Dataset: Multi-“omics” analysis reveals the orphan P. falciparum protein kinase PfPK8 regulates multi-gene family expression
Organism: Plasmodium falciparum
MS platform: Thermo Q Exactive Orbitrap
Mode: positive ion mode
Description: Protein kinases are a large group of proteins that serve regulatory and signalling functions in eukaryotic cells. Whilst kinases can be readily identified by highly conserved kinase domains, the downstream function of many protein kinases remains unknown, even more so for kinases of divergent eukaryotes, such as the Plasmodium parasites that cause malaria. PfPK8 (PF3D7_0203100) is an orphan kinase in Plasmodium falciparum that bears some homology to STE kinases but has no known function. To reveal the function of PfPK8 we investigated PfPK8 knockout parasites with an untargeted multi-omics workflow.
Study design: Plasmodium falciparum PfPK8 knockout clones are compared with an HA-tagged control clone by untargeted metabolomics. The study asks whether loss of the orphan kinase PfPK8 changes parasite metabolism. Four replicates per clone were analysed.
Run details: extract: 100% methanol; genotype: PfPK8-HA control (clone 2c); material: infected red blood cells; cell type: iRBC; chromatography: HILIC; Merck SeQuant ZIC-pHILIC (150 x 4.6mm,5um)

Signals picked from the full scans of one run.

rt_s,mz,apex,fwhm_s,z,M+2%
1720,460.332,2.1e5,7,-,-
1720,186.136,1.8e5,6,-,-
1720,247.179,1.6e5,8,-,-
1722,233.915,9.6e5,21,-,-
1722,235.913,6.3e5,18,-,-
1722,473.333,4.9e5,6,-,-
1722,314.249,1.8e5,5,-,-
1722,452.360,5.7e5,15,-,-
1722,746.569,4.5e5,10,-,-
1722,383.297,4.0e5,7,-,-
1722,214.217,3.3e5,15,-,-
1722,360.182,2.0e5,6,-,-
1723,130.966,7.3e5,8,-,-
1723,221.175,7.2e5,7,-,-
1723,373.234,4.8e5,12,-,-
1723,132.965,4.0e5,7,-,-
1723,298.212,3.7e5,7,-,-
1723,235.674,3.5e5,7,-,-
1723,338.244,3.3e5,4,-,-
1723,302.566,3.3e5,7,-,-
1723,230.175,1.4e5,15,-,-
1724,122.096,9.2e5,21,-,-
1724,259.165,3.7e5,8,-,-
1724,435.330,3.0e5,7,-,-
1725,483.315,3.5e5,10,-,-
1725,354.301,2.4e5,14,-,-
1725,257.150,1.8e5,19,-,-
1725,241.155,1.8e5,18,-,-
1726,679.633,9.2e5,5,-,-
1727,332.258,3.1e5,16,-,-
1727,186.149,3.0e5,17,-,-
1727,163.133,2.6e5,12,-,-
1728,210.148,1.2e5,8,-,-
1729,251.164,3.9e5,10,-,-
1729,182.154,1.4e5,10,-,-
1729,226.180,1.3e5,7,-,-
1731,354.239,2.2e5,10,-,-
1731,146.081,2.1e5,50,-,-
1732,302.565,3.0e5,4,-,-
1732,462.357,2.9e5,6,-,-
1732,178.123,2.8e5,19,-,-
1732,130.123,2.0e5,4,-,-
1732,150.112,1.8e5,6,-,-
1732,146.100,1.5e5,13,-,-
1732,102.091,1.5e5,6,-,-
1732,172.133,1.4e5,17,-,-
1732,228.196,1.3e5,12,-,-
1733,229.145,2.3e5,16,-,-
1733,340.192,2.0e5,7,-,-
1733,250.051,1.7e5,98,-,-
1733,166.086,1.4e5,4,-,-
1734,165.066,4.1e5,23,-,-
1734,760.585,1.7e5,60,1,-
1734,236.074,1.6e5,11,-,-
1734,164.107,1.5e5,5,-,-
1734,144.102,1.1e5,5,-,-
1735,152.071,1.8e5,9,-,-
1735,245.201,1.7e5,13,-,-
1735,121.072,1.7e5,37,-,-
1735,299.711,1.2e5,5,-,-
1735,718.537,1.2e5,34,-,-
1737,133.072,3.5e5,26,-,-
1737,150.091,2.1e5,13,-,-
1737,166.050,1.7e5,48,-,-
1737,413.290,1.3e5,14,2,-
1738,218.154,3.8e5,15,1,-
1742,136.076,1.4e5,20,-,-
1742,213.127,1.3e5,22,-,-
1742,100.112,1.3e5,7,-,-
1742,237.911,1.2e5,13,-,-
1743,175.123,1.2e5,17,-,-
1745,122.060,4.1e5,17,-,-
1751,258.134,1.5e5,29,-,-
1752,340.315,1.7e5,9,-,-
1752,195.113,1.4e5,19,-,-
1754,235.119,2.4e5,20,-,-
1767,340.225,2.3e5,12,-,-
1767,340.314,1.4e5,10,-,-
1771,225.196,1.9e5,32,-,-
1771,100.112,1.3e5,13,-,-
1775,340.217,2.5e5,5,-,-
1775,340.315,1.5e5,6,-,-
1794,340.216,2.1e5,8,2,-
1794,453.277,1.2e5,8,-,-
1809,340.303,1.9e5,9,2,-
1809,340.225,1.3e5,5,-,-
1813,340.216,2.0e5,5,-,-
1820,340.314,1.2e5,8,-,-
1832,340.225,1.5e5,19,-,-
1832,100.112,1.2e5,65,-,-
1839,340.303,2.6e5,15,2,-
1839,453.410,1.3e5,5,-,-
1874,340.204,1.3e5,26,-,-
1877,340.216,2.5e5,7,-,-
1878,340.315,1.5e5,15,2,-
1886,340.295,1.8e5,6,-,-
1893,340.303,2.6e5,34,-,-
1900,340.315,1.5e5,6,-,-
1916,100.112,1.2e5,5,-,-
